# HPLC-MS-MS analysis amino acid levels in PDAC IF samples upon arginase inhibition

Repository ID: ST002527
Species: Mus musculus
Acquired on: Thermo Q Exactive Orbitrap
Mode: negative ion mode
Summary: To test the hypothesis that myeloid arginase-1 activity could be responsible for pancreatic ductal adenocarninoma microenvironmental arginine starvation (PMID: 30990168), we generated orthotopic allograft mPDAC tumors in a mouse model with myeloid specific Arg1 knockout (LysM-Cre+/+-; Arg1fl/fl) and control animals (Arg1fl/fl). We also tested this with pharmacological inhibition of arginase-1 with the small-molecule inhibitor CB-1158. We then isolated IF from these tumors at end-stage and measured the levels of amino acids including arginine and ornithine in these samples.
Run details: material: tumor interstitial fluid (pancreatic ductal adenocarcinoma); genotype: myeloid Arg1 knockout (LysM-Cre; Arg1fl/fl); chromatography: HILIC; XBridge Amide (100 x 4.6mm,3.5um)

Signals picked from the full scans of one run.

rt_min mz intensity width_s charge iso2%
5.57 270.2074 5.9e4 6 - -
5.57 483.1517 5.5e4 6 - -
5.57 95.0250 5.3e4 105 - -
5.57 223.1105 5.1e4 7 - -
5.57 153.0557 5.0e4 9 - -
5.57 341.2703 4.9e4 7 - -
5.57 404.3389 4.3e4 6 - -
5.57 155.0715 3.1e4 11 - -
5.57 123.0564 2.9e4 80 - -
5.60 333.1111 5.7e5 6 1 34
5.60 333.2073 5.2e5 6 1 -
5.60 389.1915 4.4e5 7 - -
5.60 163.0765 4.1e5 6 - -
5.60 253.1445 3.4e5 6 1 -
5.60 481.2805 3.3e5 6 - -
5.60 226.1448 2.7e5 6 - -
5.60 205.0353 2.2e5 10 - -
5.60 315.1965 2.1e5 6 - -
5.60 173.1183 2.0e5 7 - -
5.60 164.0354 2.0e5 6 - -
5.60 183.1027 1.9e5 7 - -
5.60 101.0607 1.9e5 13 - -
5.60 209.0819 1.9e5 7 - -
5.60 156.0455 1.8e5 7 - -
5.60 353.2337 1.7e5 7 1 -
5.60 335.2231 1.6e5 7 - -
5.60 252.1603 1.5e5 6 - -
5.60 227.0328 1.4e5 10 - -
5.60 201.1497 1.4e5 7 - -
5.60 283.1915 1.3e5 6 - -
5.60 211.0588 1.3e5 9 - -
5.60 285.2070 1.1e5 7 - -
5.60 233.1181 1.1e5 6 - -
5.60 414.2132 1.1e5 7 - -
5.60 483.1768 1.0e5 6 - -
5.60 228.1602 9.6e4 9 - -
5.60 287.2226 9.5e4 6 - -
5.60 193.1081 9.4e4 6 - -
5.60 199.1339 9.3e4 9 - -
5.60 329.2335 8.4e4 4 - -
